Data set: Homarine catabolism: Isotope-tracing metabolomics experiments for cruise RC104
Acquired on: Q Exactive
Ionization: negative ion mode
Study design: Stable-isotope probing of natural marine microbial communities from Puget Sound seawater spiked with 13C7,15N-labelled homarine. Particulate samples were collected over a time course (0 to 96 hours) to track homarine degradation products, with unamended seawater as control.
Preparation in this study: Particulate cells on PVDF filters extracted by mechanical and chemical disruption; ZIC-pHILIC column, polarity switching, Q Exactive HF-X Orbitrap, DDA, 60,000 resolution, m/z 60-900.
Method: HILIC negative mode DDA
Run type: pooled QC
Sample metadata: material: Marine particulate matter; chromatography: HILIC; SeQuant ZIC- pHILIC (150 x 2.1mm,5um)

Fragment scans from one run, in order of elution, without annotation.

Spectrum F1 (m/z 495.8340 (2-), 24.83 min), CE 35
188.939 14
206.949 6
246.930 9
294.903 13
312.915 7
378.873 6
400.868 45
458.859 7
482.845 7
495.835 100

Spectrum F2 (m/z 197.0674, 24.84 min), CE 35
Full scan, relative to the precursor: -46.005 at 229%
65.997 5
68.013 5
74.993 8
78.918 14
80.916 15
90.970 79
90.990 26
143.024 7
156.942 100
170.036 11

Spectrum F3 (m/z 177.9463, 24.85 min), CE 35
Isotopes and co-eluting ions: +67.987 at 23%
56.995 2
65.997 3
71.982 100
107.024 3
119.024 2
122.966 3
137.035 3
148.051 3
151.050 5
177.947 3

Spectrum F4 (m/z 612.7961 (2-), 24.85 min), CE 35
188.939 4
206.949 2
294.904 16
312.914 8
400.868 78
506.832 40
559.814 3
612.797 100
718.761 2

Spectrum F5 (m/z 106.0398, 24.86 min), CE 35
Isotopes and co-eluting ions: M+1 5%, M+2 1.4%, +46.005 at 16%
64.018 10
65.013 15
65.997 3
79.029 1
103.850 1
106.040 100

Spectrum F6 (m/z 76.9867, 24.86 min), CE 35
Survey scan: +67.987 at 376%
59.984 100
76.987 5

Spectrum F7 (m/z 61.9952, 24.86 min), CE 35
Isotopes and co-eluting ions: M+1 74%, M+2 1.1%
60.992 1
61.987 98
61.995 100

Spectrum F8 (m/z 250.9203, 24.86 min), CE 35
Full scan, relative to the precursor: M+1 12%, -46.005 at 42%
56.995 4
65.013 4
74.993 100
75.993 9
140.964 7
188.939 38
206.937 3
206.949 18
224.948 4
246.930 10

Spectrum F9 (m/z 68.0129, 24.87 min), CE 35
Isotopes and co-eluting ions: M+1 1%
50.002 39
65.997 3
68.013 100

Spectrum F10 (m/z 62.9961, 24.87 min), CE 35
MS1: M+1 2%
62.996 100

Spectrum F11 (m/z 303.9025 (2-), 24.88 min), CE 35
74.993 88
140.965 33
180.957 21
188.939 40
206.937 30
206.949 15
224.948 33
294.904 30
312.915 16
400.868 100

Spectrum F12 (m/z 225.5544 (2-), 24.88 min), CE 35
57.033 68
64.969 3
65.013 3
92.049 6
93.033 3
141.001 40
156.012 100
158.035 2
172.051 4
199.062 9

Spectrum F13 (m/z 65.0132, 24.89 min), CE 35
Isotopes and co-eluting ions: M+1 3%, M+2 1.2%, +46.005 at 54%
64.005 4
65.013 100

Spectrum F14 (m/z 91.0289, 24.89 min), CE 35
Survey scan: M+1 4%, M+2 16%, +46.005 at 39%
50.002 25
64.005 1
64.018 4
65.013 3
74.990 6
91.029 100

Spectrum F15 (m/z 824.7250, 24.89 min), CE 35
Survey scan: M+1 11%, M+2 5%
188.939 14
214.048 29
294.903 9
302.014 5
312.915 5
400.868 100
506.832 23
612.796 42
718.763 15
824.725 87

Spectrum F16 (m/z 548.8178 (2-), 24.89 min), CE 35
188.939 10
294.903 9
312.914 5
400.868 31
402.872 19
482.845 6
506.832 11
508.836 18
535.827 7
548.817 100

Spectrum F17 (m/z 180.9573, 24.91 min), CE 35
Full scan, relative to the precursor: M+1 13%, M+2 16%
56.995 2
74.993 100
140.965 47
158.975 15
180.957 5

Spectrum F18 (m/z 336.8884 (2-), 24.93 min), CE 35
140.965 30
188.939 89
190.943 51
206.949 31
246.930 100
294.903 38
296.908 94
312.914 23
314.919 48
400.868 67

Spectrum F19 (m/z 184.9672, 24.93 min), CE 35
59.968 47
64.887 58
133.087 52
144.998 57
152.020 40
158.035 100

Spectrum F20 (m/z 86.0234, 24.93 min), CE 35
57.992 4
58.029 3
59.013 2
68.013 4
86.024 100

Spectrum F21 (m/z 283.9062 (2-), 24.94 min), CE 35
74.993 11
140.965 25
158.975 8
188.939 100
206.949 41
228.932 55
243.919 16
246.930 11
272.922 17
400.868 20

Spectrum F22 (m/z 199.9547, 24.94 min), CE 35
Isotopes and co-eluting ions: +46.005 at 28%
65.013 7
65.997 4
80.916 18
93.990 100
94.992 5
130.040 6
146.035 7
158.035 4
173.035 3
173.046 17

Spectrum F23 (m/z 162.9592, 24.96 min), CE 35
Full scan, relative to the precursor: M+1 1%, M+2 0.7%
56.995 100
122.966 67
140.977 37
162.959 15

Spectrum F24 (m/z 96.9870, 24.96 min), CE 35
56.995 100
78.958 2
80.916 7

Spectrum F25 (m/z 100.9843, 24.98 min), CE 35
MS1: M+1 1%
56.995 100
60.992 49
84.949 6

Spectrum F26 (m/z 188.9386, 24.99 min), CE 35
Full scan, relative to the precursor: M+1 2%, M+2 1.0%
56.995 95
59.984 18
162.959 6
188.939 100

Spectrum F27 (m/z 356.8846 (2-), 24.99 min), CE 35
74.993 88
140.965 24
188.939 60
206.950 21
246.930 77
294.903 41
336.889 50
356.885 26
400.868 100
506.832 23

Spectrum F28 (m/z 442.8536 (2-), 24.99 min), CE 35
188.939 27
206.949 11
246.930 18
294.904 22
296.908 19
312.915 12
400.868 45
402.872 100
442.853 89
484.838 15

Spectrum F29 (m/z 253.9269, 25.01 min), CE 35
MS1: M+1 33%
56.995 14
68.013 58
90.990 13
188.939 71
206.950 38
217.179 37
227.057 17
227.093 10
250.939 10
253.927 100
